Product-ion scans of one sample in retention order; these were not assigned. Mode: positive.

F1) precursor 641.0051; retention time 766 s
VS [over 60%] | 602.029
M [5 to 25%] | 518.008, 540.005, 541.996, 562.030, 582.014, 601.930, 603.028, 622.027, 641.005

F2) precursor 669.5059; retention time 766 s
VS [over 60%] | 622.030
S [25 to 60%] | 602.026
M [5 to 25%] | 149.046, 258.924, 331.948, 477.997, 539.999, 558.026, 623.035, 648.512

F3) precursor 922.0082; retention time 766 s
VS [over 60%] | 922.008
S [25 to 60%] | 622.027
M [5 to 25%] | 302.174, 449.433, 463.263, 476.518, 602.021, 609.804, 706.978, 872.499

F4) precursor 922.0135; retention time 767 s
VS [over 60%] | 922.013
S [25 to 60%] | 622.027
M [5 to 25%] | 103.009, 276.899, 436.885, 555.350, 580.352, 623.030, 695.882, 705.979

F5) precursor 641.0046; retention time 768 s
VS [over 60%] | 602.024
S [25 to 60%] | 603.027
M [5 to 25%] | 455.995, 518.017, 540.016, 622.034, 641.004
W [up to 5%] | 288.898, 477.996, 522.001

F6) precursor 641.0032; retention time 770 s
VS [over 60%] | 602.024
M [5 to 25%] | 518.005, 540.006, 582.014, 603.028, 641.007
W [up to 5%] | 601.666, 604.024, 620.970, 638.975

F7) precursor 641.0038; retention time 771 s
VS [over 60%] | 602.023
M [5 to 25%] | 517.997, 520.010, 538.027, 540.014, 582.021, 603.026, 604.030, 622.028, 641.010

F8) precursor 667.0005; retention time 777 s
VS [over 60%] | 622.030
M [5 to 25%] | 602.021, 623.024
W [up to 5%] | 478.005, 519.999, 540.003, 582.013, 624.039, 640.987, 648.992

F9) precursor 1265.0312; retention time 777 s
VS [over 60%] | 644.010
S [25 to 60%] | 622.027
M [5 to 25%] | 596.542, 645.016, 1050.596
W [up to 5%] | 592.079

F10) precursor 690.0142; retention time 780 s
VS [over 60%] | 540.002, 602.026
M [5 to 25%] | 455.979, 520.001, 540.960, 582.013, 603.024, 622.027, 639.011, 658.004

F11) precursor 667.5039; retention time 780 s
VS [over 60%] | 622.028
S [25 to 60%] | 602.020
M [5 to 25%] | 371.970, 477.997, 540.001, 582.033, 623.034, 624.022
W [up to 5%] | 206.076, 501.979

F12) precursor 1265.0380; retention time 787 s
VS [over 60%] | 644.008
S [25 to 60%] | 645.009
M [5 to 25%] | 540.008, 622.028, 788.724
W [up to 5%] | 622.093, 718.661

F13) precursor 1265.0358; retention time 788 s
VS [over 60%] | 644.010
M [5 to 25%] | 107.970, 590.782, 622.031, 623.008, 631.057, 638.906, 645.019, 646.010

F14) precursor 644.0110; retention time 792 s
VS [over 60%] | 602.023, 644.014
M [5 to 25%] | 247.932, 295.287, 299.942, 393.970, 456.007, 540.007, 582.021, 603.023

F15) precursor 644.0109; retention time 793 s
VS [over 60%] | 602.023, 644.010
M [5 to 25%] | 99.993, 300.947, 521.003, 539.984, 564.035, 582.025, 603.021, 637.961

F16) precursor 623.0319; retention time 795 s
VS [over 60%] | 540.006, 623.032
S [25 to 60%] | 477.989, 558.016
M [5 to 25%] | 393.970, 413.977, 415.974, 455.986, 475.993, 541.010

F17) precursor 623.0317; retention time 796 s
VS [over 60%] | 540.006, 623.032
S [25 to 60%] | 477.989, 558.016
M [5 to 25%] | 393.970, 413.975, 415.973, 455.986, 475.993, 541.008

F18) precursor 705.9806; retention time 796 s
VS [over 60%] | 644.016, 705.983
S [25 to 60%] | 602.023
M [5 to 25%] | 518.003, 540.013, 582.016, 637.984, 645.022, 685.966, 685.991

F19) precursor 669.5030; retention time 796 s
VS [over 60%] | 622.028
M [5 to 25%] | 457.986, 540.013, 602.020, 623.029, 624.039, 641.009
W [up to 5%] | 131.974, 519.990, 538.021

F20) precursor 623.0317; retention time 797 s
VS [over 60%] | 540.005, 623.031
S [25 to 60%] | 477.989, 558.016
M [5 to 25%] | 331.954, 393.970, 413.975, 415.973, 455.986, 475.992

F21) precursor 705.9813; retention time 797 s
VS [over 60%] | 644.004
S [25 to 60%] | 705.971
M [5 to 25%] | 339.226, 582.012, 601.958, 602.018, 622.030, 639.970, 645.004
W [up to 5%] | 343.955

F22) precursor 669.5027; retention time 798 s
VS [over 60%] | 622.030
S [25 to 60%] | 602.021
M [5 to 25%] | 150.038, 295.105, 520.003, 539.991, 540.937, 582.013, 623.037, 641.984

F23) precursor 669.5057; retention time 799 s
VS [over 60%] | 622.027
M [5 to 25%] | 210.921, 260.088, 478.007, 478.997, 540.009, 601.969, 602.024, 623.022, 624.049

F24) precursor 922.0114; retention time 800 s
VS [over 60%] | 922.009
M [5 to 25%] | 204.895, 314.852, 337.908, 419.981, 451.442, 622.042, 623.034, 645.003, 788.100

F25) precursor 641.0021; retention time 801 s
VS [over 60%] | 602.022
M [5 to 25%] | 457.963, 484.846, 538.001, 603.027, 614.039, 622.049
W [up to 5%] | 187.019, 517.960, 604.042

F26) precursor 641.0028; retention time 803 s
VS [over 60%] | 602.024
S [25 to 60%] | 603.025
M [5 to 25%] | 455.993, 538.016, 540.015, 637.986
W [up to 5%] | 290.978, 291.905, 522.831, 634.054

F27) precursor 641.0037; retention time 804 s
VS [over 60%] | 602.025
M [5 to 25%] | 518.018, 540.996, 603.034, 640.999
W [up to 5%] | 195.075, 337.881, 394.960, 455.985, 582.020

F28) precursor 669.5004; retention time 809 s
VS [over 60%] | 622.028
S [25 to 60%] | 602.024
M [5 to 25%] | 98.978, 475.981, 477.988, 539.936, 540.004, 558.025, 623.024, 657.973

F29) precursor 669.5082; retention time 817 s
VS [over 60%] | 622.031
S [25 to 60%] | 602.025, 623.033
M [5 to 25%] | 331.959, 415.963, 437.978, 520.000, 539.999, 541.001, 658.005

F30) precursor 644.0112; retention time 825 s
VS [over 60%] | 602.021, 644.010
M [5 to 25%] | 455.997, 517.996, 540.002, 542.009, 582.015, 603.034, 630.987, 641.011

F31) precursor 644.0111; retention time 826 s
VS [over 60%] | 602.026, 644.013
M [5 to 25%] | 166.985, 168.012, 412.831, 455.991, 562.020, 582.016, 603.011, 619.984

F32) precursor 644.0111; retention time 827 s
VS [over 60%] | 602.025, 644.015
M [5 to 25%] | 333.956, 518.005, 520.005, 542.010, 603.013, 603.047, 617.950, 637.967

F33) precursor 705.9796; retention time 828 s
VS [over 60%] | 644.008
S [25 to 60%] | 602.018, 705.977
M [5 to 25%] | 473.932, 517.999, 603.024, 622.031, 645.009, 659.969, 665.970

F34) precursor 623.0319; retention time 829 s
VS [over 60%] | 540.007, 623.033
S [25 to 60%] | 477.990, 558.018
M [5 to 25%] | 393.970, 413.977, 415.973, 455.987, 475.994, 541.010

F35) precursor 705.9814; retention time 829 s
VS [over 60%] | 644.011
S [25 to 60%] | 602.028, 645.014, 705.984
M [5 to 25%] | 179.020, 520.008, 582.011, 622.028, 677.997, 685.973

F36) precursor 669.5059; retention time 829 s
VS [over 60%] | 622.030
M [5 to 25%] | 342.025, 351.964, 355.218, 373.975, 457.987, 540.006, 602.016, 603.026, 623.035

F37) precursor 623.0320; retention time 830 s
VS [over 60%] | 540.005, 623.032
S [25 to 60%] | 477.988, 558.017
M [5 to 25%] | 393.969, 413.978, 415.972, 455.987, 475.993, 541.010

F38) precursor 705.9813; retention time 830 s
VS [over 60%] | 644.014, 705.984
S [25 to 60%] | 602.026
M [5 to 25%] | 518.006, 537.470, 582.001, 645.025, 659.949, 666.956, 703.968

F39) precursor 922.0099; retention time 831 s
VS [over 60%] | 922.006
M [5 to 25%] | 454.889, 622.021, 713.948
W [up to 5%] | 302.953, 303.941, 321.935, 620.056, 678.002, 864.943

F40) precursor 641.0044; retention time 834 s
VS [over 60%] | 602.023
M [5 to 25%] | 540.008, 582.022, 603.021, 641.010
W [up to 5%] | 228.980, 339.009, 518.000, 604.042, 631.004

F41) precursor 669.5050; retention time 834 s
VS [over 60%] | 622.028
S [25 to 60%] | 623.033
M [5 to 25%] | 540.002, 559.015, 562.012, 602.015, 603.025, 624.030, 641.019, 648.984

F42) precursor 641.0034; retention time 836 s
VS [over 60%] | 602.022
M [5 to 25%] | 518.006, 538.012, 603.016, 619.951, 641.005
W [up to 5%] | 374.895, 541.013, 582.015, 601.896

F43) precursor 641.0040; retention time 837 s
VS [over 60%] | 602.021
M [5 to 25%] | 562.007, 582.009, 603.039, 622.029, 637.978, 641.011
W [up to 5%] | 330.987, 518.009, 601.937

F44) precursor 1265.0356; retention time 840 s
VS [over 60%] | 644.013
M [5 to 25%] | 163.052, 552.143, 622.046, 643.926, 645.014, 646.008, 819.725, 821.494
W [up to 5%] | 1090.745

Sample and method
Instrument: maXis
Run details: method: C18 reversed phase, ESI positive, maXis Q-TOF; run type: blank
Title: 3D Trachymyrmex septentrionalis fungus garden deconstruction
